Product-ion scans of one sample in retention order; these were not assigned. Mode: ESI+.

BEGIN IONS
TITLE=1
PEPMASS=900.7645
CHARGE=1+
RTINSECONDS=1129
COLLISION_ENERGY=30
179.9747 87
255.0278 82
276.0496 95
398.0720 98
547.8926 100
END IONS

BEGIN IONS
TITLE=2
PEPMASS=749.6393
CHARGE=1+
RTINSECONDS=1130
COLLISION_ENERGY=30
88.1120 100
169.8480 8
338.1664 7
447.4456 7
522.7611 8
562.3806 8
END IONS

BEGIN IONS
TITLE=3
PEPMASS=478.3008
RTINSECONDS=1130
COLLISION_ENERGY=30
59.0603 4
82.0304 2
83.9512 2
88.1118 100
180.9771 2
184.7988 2
242.8584 2
341.3157 2
351.8419 2
399.2009 2
END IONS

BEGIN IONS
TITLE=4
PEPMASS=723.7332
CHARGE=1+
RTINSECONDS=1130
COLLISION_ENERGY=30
88.1118 100
138.1811 41
232.0949 44
377.3894 38
416.2423 41
557.3566 36
690.6961 36
END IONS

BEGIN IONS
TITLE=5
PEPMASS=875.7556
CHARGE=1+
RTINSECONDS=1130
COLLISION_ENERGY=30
125.3379 7
184.0730 100
189.6802 7
826.3860 7
END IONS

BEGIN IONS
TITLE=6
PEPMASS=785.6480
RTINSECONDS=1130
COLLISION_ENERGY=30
95.0852 42
133.1003 35
183.9600 38
184.0734 100
257.9922 37
353.4095 35
546.2490 36
END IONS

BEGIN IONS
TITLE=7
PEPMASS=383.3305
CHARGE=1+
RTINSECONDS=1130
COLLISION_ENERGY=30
70.9965 13
88.1121 18
109.0475 15
191.8524 15
383.3306 100
END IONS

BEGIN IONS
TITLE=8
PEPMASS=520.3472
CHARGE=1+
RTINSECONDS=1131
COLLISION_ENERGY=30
57.3774 27
63.4568 27
87.8565 28
88.1120 100
102.1280 74
110.5040 29
408.4337 27
END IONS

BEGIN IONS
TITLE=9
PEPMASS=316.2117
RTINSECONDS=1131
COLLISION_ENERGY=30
55.4927 68
64.6287 78
73.9377 69
88.1119 100
101.3882 69
108.3453 66
307.5890 73
316.2141 96
END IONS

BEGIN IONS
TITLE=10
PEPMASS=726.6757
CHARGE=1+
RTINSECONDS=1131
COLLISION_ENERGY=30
84.3473 32
93.8226 36
103.8738 33
296.2958 85
708.6931 100
END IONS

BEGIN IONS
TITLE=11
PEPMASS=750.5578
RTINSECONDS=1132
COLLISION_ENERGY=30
88.1119 100
98.1338 3
108.0992 3
190.1077 3
664.4636 3
END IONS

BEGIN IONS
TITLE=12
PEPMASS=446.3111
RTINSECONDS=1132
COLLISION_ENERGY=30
59.0604 20
88.1117 100
102.1276 43
292.1782 18
END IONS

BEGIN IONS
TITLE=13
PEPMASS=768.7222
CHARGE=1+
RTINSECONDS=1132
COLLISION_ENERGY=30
88.1119 100
157.0009 3
184.0744 2
305.3332 3
508.5513 3
518.6027 3
599.6077 3
643.8466 2
709.0974 2
763.9206 3
END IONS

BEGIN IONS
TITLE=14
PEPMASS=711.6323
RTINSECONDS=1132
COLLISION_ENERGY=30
124.9412 45
287.2991 52
353.8942 46
592.5261 100
631.1602 56
END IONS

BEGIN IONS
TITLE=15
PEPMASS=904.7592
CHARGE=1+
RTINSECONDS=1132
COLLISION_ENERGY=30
95.0853 67
98.8545 47
184.0730 100
277.2183 60
293.2122 78
415.7756 48
890.7137 46
END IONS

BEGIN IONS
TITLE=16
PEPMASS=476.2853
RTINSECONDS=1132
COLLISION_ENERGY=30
59.0603 33
88.1121 100
102.1278 42
155.1156 21
END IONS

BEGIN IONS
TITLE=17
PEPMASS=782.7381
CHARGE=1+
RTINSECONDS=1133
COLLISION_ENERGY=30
102.1275 100
184.0751 15
184.8388 10
203.9074 13
241.0915 10
END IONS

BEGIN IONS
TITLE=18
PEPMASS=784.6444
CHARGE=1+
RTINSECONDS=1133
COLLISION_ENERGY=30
95.0857 67
102.1279 53
107.0855 37
119.0857 43
121.1011 59
184.0723 82
465.3956 100
555.4456 59
617.6332 35
END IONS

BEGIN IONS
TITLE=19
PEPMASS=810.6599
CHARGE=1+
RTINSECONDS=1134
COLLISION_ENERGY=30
105.0700 44
109.9273 32
119.0849 36
121.1013 42
135.1163 34
184.0734 56
357.0974 30
491.4110 100
END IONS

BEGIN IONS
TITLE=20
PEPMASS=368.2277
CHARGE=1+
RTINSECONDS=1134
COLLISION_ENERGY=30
54.2641 67
79.2114 82
222.4521 87
233.4260 80
270.3327 100
END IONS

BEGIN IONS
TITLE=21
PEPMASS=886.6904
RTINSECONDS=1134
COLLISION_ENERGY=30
107.0867 53
109.1011 67
121.1015 100
184.0739 97
184.8749 53
573.4819 68
END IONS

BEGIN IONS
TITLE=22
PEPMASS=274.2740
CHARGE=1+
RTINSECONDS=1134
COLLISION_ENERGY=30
79.3712 18
97.8905 15
274.2738 100
END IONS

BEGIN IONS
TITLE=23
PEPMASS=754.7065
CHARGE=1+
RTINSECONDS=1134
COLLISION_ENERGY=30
88.1125 100
127.5830 78
234.2575 72
481.3315 84
END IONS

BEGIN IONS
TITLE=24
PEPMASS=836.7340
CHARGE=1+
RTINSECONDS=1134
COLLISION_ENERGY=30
159.5358 94
267.4625 82
358.3744 100
END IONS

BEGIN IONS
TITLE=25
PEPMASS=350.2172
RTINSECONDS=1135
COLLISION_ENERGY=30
53.5743 98
59.8494 90
62.1264 90
63.9844 84
71.5513 100
108.2142 92
159.7095 89
300.4236 81
END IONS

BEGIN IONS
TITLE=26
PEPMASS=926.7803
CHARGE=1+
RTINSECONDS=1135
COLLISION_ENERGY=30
121.1009 100
129.8348 79
652.5591 89
687.4037 84
END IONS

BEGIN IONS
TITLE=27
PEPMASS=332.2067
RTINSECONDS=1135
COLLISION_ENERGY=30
60.0806 57
88.1122 100
89.8652 55
99.0222 59
169.0867 72
176.9898 52
END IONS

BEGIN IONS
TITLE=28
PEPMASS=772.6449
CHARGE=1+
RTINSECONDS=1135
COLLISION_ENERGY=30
93.0700 54
95.0854 57
109.1011 53
121.1018 95
135.1169 83
184.0731 93
505.4285 86
515.4106 100
529.4291 76
543.4361 54
END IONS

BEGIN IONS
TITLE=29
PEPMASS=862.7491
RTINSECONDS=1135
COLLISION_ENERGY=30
121.1017 68
124.0477 51
184.0738 100
219.1567 56
END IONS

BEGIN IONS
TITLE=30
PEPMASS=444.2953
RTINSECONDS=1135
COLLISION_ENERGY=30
53.5050 21
74.4880 19
86.4704 20
88.1120 100
102.1276 44
174.2817 20
266.3746 23
END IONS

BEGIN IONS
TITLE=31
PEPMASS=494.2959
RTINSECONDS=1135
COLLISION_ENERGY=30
59.0601 64
88.1122 100
102.1275 100
102.9604 56
270.0739 54
282.8904 46
END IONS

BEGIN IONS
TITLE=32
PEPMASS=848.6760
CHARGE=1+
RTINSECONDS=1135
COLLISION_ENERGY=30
91.0536 50
95.0852 77
109.1015 60
121.1005 58
131.0862 73
133.1009 60
184.0724 100
516.4200 50
529.4243 52
589.5190 92
END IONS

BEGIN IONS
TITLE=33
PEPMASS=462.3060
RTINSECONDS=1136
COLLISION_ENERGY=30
59.0604 21
88.1120 100
102.1274 39
123.0799 24
END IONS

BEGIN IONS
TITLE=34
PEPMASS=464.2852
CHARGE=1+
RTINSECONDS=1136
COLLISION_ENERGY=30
74.0962 100
88.1120 35
102.1280 19
114.9384 15
END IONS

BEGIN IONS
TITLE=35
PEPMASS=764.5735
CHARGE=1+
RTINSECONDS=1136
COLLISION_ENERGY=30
102.1275 100
257.2190 6
300.9680 5
417.7482 5
438.8932 5
574.3397 5
723.8331 5
END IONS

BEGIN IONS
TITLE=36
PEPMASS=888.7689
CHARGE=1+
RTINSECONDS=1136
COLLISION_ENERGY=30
93.0698 86
95.0855 93
109.1020 76
117.0702 61
119.0862 100
131.0852 82
145.1010 64
283.2250 77
284.2307 75
287.2383 66
END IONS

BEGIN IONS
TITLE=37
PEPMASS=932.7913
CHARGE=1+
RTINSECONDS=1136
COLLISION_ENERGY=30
102.5538 84
105.6231 91
184.0750 100
199.0538 84
228.3799 82
END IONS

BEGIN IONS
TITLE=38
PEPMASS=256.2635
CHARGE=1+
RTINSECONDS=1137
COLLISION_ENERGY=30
82.9725 9
194.0096 14
256.2631 100
END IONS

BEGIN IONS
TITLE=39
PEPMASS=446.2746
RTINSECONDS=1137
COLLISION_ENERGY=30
88.1119 100
102.1277 35
179.1127 16
183.9165 13
END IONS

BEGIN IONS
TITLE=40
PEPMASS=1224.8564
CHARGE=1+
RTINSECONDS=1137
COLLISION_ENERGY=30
173.8950 87
664.8414 88
738.4512 96
849.1268 100
END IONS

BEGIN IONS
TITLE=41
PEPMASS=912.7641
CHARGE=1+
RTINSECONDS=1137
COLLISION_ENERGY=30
107.0853 80
109.1011 59
119.0849 76
121.1014 59
131.0854 100
133.1014 100
135.1163 77
159.1168 65
184.0752 66
593.4576 86
END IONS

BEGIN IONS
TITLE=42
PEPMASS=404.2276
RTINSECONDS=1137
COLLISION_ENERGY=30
62.9743 22
67.9229 18
88.1121 100
147.9617 20
END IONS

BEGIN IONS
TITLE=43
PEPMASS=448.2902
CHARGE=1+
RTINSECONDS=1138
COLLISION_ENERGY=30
59.0603 13
71.3082 10
76.2614 11
88.1118 100
102.1275 12
END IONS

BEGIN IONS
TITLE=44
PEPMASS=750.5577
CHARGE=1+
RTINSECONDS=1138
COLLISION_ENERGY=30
88.1119 100
89.1146 3
173.0091 3
194.1507 3
426.3851 3
END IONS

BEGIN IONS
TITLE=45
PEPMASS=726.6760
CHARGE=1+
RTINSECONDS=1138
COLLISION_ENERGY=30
88.1120 89
92.9967 77
96.9746 77
132.1324 86
507.4344 98
560.7069 83
683.4514 100
END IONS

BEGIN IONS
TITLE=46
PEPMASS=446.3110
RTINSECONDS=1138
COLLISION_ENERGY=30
59.3756 13
88.1119 100
102.1280 25
103.6659 12
END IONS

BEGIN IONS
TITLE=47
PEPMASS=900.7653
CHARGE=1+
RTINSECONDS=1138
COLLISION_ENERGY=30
104.1910 70
139.6894 78
540.5020 100
END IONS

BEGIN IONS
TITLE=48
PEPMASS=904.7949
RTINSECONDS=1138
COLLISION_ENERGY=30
95.0852 52
135.1171 43
184.0732 44
203.0311 37
261.2226 44
293.2121 100
405.8131 42
577.5177 53
585.4867 42
863.1593 39
END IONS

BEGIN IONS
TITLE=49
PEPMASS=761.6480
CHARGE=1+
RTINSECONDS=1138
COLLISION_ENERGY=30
81.0697 41
90.0367 40
102.1385 43
184.0733 100
349.8588 44
438.3645 58
475.3784 42
517.4297 60
628.5428 52
END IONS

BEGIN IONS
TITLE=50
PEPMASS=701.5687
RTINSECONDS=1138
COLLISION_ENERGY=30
89.0600 38
133.0853 27
182.1980 19
415.0258 20
645.7083 21
701.5623 100
END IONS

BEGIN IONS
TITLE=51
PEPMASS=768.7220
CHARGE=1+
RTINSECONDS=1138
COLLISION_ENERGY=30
88.1121 100
97.9449 16
258.8629 19
280.1317 19
317.0151 16
371.7948 17
END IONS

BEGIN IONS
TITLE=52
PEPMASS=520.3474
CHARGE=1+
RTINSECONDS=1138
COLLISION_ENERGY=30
63.0634 29
88.1121 100
102.1279 73
137.0417 27
165.2015 27
253.9757 28
END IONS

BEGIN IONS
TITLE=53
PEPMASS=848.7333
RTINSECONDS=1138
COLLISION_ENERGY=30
93.0700 66
95.0855 58
161.1342 42
173.0656 45
184.0727 100
201.1634 68
335.2593 40
499.2869 48
529.4299 48
566.7130 40
END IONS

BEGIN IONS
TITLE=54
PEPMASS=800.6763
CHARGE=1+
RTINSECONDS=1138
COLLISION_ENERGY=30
184.0736 100
185.1322 23
388.6955 21
472.7896 21
484.0601 23
END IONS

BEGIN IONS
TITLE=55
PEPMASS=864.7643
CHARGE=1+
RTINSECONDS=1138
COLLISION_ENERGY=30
134.1636 93
175.5118 89
225.5549 83
386.4067 91
645.3899 100
END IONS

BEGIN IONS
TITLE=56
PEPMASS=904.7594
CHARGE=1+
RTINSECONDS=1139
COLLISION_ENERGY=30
135.1159 31
162.9211 28
274.3234 34
293.2114 100
622.6927 30
END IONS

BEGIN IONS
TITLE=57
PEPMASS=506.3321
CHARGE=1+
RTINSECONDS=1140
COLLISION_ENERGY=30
65.0593 14
88.1119 100
99.0444 16
422.8222 15
END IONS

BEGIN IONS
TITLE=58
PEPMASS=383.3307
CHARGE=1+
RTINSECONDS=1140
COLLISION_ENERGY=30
65.8894 16
71.7033 16
82.7616 18
88.1125 28
93.7490 19
222.6208 17
383.3298 100
END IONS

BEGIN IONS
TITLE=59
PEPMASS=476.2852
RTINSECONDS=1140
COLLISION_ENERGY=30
59.0602 28
88.1118 100
137.1104 22
473.9800 23
END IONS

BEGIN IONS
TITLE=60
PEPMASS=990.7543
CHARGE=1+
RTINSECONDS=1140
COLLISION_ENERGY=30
166.0171 86
297.9530 88
442.6598 89
656.4678 100
END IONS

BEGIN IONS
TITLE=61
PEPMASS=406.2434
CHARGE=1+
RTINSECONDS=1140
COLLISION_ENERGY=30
57.6021 21
78.5209 22
88.1121 100
358.5099 21
END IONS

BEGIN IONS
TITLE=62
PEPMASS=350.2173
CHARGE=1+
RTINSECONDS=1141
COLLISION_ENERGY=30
50.1428 87
54.5512 80
64.7831 80
76.9530 89
96.5795 86
103.3299 97
110.2824 93
121.0645 92
190.3251 83
276.4549 100
END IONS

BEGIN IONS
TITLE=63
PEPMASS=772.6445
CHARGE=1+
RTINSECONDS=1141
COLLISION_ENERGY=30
88.1122 38
109.1011 35
135.8603 38
184.0737 100
453.3969 47
474.9551 37
479.4125 37
515.4009 40
END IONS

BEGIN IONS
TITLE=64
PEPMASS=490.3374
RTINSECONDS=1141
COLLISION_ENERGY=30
74.0962 13
88.1118 100
115.0758 13
446.1057 15
END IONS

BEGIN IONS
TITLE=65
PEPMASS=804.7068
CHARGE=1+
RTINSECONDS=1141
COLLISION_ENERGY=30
88.1120 100
116.0259 20
184.0723 46
524.2797 21
599.1643 22
663.6245 25
END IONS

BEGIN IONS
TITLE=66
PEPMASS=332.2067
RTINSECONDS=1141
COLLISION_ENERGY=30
88.1119 100
91.1094 29
END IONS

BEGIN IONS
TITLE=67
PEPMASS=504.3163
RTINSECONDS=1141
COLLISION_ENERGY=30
75.5851 14
86.6716 15
88.1118 100
100.7426 15
102.1273 35
106.7023 14
327.4463 16
END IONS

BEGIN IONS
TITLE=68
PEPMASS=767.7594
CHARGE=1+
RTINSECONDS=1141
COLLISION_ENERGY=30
88.1117 100
404.6752 18
423.8287 19
758.0029 21
END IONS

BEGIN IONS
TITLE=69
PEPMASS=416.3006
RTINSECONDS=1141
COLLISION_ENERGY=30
76.7593 21
88.1119 100
99.7297 17
102.1273 31
129.4998 16
170.5534 17
406.9903 17
END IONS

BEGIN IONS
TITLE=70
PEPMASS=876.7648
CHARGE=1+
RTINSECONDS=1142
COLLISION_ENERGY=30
184.0736 100
339.8759 45
561.4846 54
721.7052 50
END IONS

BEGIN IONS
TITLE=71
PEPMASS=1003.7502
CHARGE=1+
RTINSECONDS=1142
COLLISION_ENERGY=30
113.8450 82
149.9476 100
217.8810 84
589.2030 87
END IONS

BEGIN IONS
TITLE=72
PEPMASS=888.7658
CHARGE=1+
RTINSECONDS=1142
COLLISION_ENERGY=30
95.0855 92
109.1012 58
121.1008 39
135.1164 66
149.1313 43
184.0728 63
261.2242 39
377.7749 38
575.5090 46
585.4872 100
END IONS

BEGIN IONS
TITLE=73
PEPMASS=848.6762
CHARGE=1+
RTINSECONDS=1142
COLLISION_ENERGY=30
93.0700 59
95.0853 70
114.9469 50
133.1013 68
184.0734 100
400.7261 54
END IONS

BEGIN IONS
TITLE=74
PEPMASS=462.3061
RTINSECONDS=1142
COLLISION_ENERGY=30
59.0604 21
88.1120 100
102.1273 40
274.0663 16
END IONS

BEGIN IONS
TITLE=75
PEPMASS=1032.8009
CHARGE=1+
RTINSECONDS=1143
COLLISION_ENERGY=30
310.3110 32
475.7079 15
479.4348 12
529.6132 12
625.5214 100
626.5242 16
830.5994 12
END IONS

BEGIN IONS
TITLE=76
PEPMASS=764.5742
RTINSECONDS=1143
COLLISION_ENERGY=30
81.1002 4
102.1275 100
131.3557 4
243.8980 5
353.5245 4
END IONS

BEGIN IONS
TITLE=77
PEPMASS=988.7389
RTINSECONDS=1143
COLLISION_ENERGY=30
155.6732 100
159.9635 94
END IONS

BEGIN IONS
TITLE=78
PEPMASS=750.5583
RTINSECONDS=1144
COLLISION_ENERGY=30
87.8279 2
88.1119 100
92.3464 2
95.0856 4
184.0731 3
308.6085 2
END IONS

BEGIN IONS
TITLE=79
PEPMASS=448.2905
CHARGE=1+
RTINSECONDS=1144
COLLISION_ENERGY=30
74.0966 9
88.1118 100
102.1278 20
403.2802 7
END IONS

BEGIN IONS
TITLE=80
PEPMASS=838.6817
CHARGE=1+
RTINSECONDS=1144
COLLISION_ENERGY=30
184.0725 100
280.1908 70
313.2480 70
429.1570 64
691.2397 74
715.7688 65
END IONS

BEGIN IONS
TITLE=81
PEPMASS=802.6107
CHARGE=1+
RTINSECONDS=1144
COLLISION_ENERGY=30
184.0728 8
455.5114 3
802.6093 100
END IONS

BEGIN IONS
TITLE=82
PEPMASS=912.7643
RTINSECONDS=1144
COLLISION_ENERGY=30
105.0695 55
107.0860 83
117.0699 73
119.0856 68
131.0862 90
133.1012 56
145.1018 56
201.1641 63
309.2428 52
593.4584 100
END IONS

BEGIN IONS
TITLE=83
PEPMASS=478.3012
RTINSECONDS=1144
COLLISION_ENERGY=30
59.0605 1
88.1119 100
102.1279 2
171.9721 1
262.1675 1
END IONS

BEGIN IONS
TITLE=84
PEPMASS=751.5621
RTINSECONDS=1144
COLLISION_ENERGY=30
88.1119 100
89.1154 15
203.6290 4
234.3171 5
487.2985 4
END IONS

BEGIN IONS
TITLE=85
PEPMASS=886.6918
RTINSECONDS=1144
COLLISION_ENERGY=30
93.0697 41
95.0852 32
109.1010 36
119.0858 31
121.1013 39
131.0858 46
184.0739 100
201.1634 57
267.2126 29
567.4465 32
END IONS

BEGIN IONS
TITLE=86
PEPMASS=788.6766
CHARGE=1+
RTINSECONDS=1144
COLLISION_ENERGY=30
173.7854 28
184.0730 100
215.8903 28
270.1763 29
554.3041 32
618.7886 34
END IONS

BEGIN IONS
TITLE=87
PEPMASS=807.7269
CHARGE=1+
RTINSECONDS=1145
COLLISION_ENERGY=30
92.0327 24
102.1278 100
184.0733 76
206.0335 24
496.9220 32
635.2875 22
END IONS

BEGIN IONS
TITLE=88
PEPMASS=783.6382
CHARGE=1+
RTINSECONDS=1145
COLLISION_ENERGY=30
97.9487 16
182.0815 100
183.0844 34
184.0711 21
783.6334 36
END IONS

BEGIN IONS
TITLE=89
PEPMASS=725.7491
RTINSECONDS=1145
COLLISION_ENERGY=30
87.0125 10
88.1119 100
106.0201 10
421.4811 10
424.3491 15
425.3541 13
472.6884 12
605.5444 13
669.5369 14
END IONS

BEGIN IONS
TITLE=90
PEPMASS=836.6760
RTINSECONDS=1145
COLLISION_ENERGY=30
95.0856 100
109.1011 38
119.0857 42
121.1012 33
131.0855 36
184.0741 47
304.2841 34
419.0941 33
523.4681 46
577.4894 37
END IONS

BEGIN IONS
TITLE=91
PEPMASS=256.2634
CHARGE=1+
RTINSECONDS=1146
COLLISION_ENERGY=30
94.0181 13
161.8409 11
245.8948 16
256.2633 100
END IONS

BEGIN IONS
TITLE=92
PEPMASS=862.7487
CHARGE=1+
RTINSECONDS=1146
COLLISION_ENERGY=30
95.0862 33
111.9461 32
184.0738 100
560.0828 30
575.4993 44
603.5338 48
END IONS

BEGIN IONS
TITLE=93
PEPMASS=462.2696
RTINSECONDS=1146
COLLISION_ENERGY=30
88.1117 100
102.1272 63
356.8938 11
370.9185 13
END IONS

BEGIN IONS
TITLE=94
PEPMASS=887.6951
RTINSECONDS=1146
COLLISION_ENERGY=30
107.0848 34
118.8637 27
141.9747 28
175.9540 30
184.0738 100
306.0208 34
344.1902 28
435.8073 30
545.4504 32
END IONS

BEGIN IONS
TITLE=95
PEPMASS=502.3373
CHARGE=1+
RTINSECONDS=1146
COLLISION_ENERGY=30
62.2091 10
66.3473 13
70.2581 11
77.2498 12
88.1118 100
102.1277 28
END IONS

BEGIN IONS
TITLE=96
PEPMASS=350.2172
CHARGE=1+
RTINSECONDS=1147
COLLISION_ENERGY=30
56.7844 79
59.2581 80
65.3878 85
66.1332 81
109.7064 83
116.3463 84
206.1464 77
338.1437 100
END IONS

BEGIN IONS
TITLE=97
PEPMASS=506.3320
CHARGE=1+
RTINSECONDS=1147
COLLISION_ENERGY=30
66.7547 11
88.1118 100
93.6460 9
102.1274 16
END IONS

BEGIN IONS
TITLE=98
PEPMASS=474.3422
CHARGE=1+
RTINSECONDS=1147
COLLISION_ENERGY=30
59.0603 21
88.1120 100
102.1276 33
154.9509 11
END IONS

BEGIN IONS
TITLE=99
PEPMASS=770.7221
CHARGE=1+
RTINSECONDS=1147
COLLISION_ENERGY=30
88.1118 74
95.9512 40
102.1278 67
113.0591 100
184.0736 79
350.7130 43
END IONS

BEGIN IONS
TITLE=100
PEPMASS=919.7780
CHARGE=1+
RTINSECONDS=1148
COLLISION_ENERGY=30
121.1014 99
184.0740 100
209.1632 83
301.3390 93
421.3133 99
END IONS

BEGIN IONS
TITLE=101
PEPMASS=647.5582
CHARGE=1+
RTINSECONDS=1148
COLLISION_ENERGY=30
71.9514 6
250.2525 7
251.2567 11
441.2943 5
561.4018 4
647.5660 100
END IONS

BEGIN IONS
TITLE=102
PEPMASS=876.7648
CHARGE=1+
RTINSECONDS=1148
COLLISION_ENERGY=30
95.0856 81
117.0703 50
119.0852 51
121.1014 52
184.0740 100
349.7508 41
436.0388 45
563.5115 54
573.4867 59
589.5132 45
END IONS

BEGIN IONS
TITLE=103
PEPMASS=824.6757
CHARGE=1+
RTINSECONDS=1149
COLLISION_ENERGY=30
95.0847 78
109.1010 69
184.0735 100
415.9692 70
END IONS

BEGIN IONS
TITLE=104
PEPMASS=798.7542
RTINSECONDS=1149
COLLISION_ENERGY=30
121.1011 83
159.1180 45
161.1323 53
184.0729 66
253.3100 44
338.8648 43
371.4466 45
479.4072 65
505.4266 100
617.6835 46
END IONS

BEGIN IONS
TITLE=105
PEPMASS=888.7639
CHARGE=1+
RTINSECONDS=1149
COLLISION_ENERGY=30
184.0736 100
478.4796 35
575.4969 62
589.4813 37
END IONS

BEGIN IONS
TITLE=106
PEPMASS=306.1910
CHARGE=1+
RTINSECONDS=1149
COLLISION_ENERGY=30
61.2529 91
120.3268 100
126.0039 73
220.6238 78
303.3672 90
END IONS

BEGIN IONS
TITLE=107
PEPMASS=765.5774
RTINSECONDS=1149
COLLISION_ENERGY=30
102.1276 100
275.2697 8
637.7708 8
END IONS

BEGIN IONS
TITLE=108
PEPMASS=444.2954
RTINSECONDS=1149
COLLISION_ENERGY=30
88.1120 100
102.1276 59
285.8737 30
313.2939 29
END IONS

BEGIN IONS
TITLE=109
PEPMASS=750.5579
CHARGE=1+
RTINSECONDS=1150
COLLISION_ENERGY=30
81.0695 2
88.1119 100
178.0486 2
406.1733 2
END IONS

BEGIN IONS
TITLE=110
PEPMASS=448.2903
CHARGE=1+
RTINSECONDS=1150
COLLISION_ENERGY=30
71.3364 11
74.2838 10
81.5323 12
88.1119 100
96.8330 10
121.6317 10
125.7375 9
161.6069 10
277.8532 9
END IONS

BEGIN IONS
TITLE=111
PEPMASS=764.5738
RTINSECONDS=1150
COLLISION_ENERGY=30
102.1275 100
126.1457 4
311.2148 4
333.1860 5
485.3988 5
END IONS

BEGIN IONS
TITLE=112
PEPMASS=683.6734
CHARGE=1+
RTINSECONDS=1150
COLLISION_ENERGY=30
250.2531 29
251.2572 29
252.2580 17
253.2377 10
268.2630 34
269.2671 21
286.2752 23
425.3601 21
647.6570 20
665.6622 100
END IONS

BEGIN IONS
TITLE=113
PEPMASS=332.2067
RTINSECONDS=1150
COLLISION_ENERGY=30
59.5346 31
88.1121 100
END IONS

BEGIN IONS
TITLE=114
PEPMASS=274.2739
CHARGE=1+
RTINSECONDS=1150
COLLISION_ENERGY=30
95.8964 16
107.1079 15
193.1237 18
274.2738 100
END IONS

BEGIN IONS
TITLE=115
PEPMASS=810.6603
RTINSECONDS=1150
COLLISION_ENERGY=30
95.0858 58
121.1014 81
123.1173 47
131.0856 84
184.0727 63
297.2429 85
325.2752 49
491.4124 100
581.4590 68
740.4217 46
END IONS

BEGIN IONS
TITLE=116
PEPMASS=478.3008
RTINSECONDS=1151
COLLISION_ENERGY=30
55.3003 2
58.4381 1
59.0604 2
65.6107 2
88.1118 100
208.6495 1
212.6304 1
END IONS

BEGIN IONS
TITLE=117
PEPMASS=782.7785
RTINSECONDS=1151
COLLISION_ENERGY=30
102.1277 100
184.0730 49
361.3145 29
666.0589 31
END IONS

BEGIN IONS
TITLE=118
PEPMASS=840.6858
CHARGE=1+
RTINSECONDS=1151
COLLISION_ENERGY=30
88.1123 92
263.7838 87
618.2932 91
803.3752 100
END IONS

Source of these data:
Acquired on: Thermo Orbitrap ID-X Tribrid
Sample: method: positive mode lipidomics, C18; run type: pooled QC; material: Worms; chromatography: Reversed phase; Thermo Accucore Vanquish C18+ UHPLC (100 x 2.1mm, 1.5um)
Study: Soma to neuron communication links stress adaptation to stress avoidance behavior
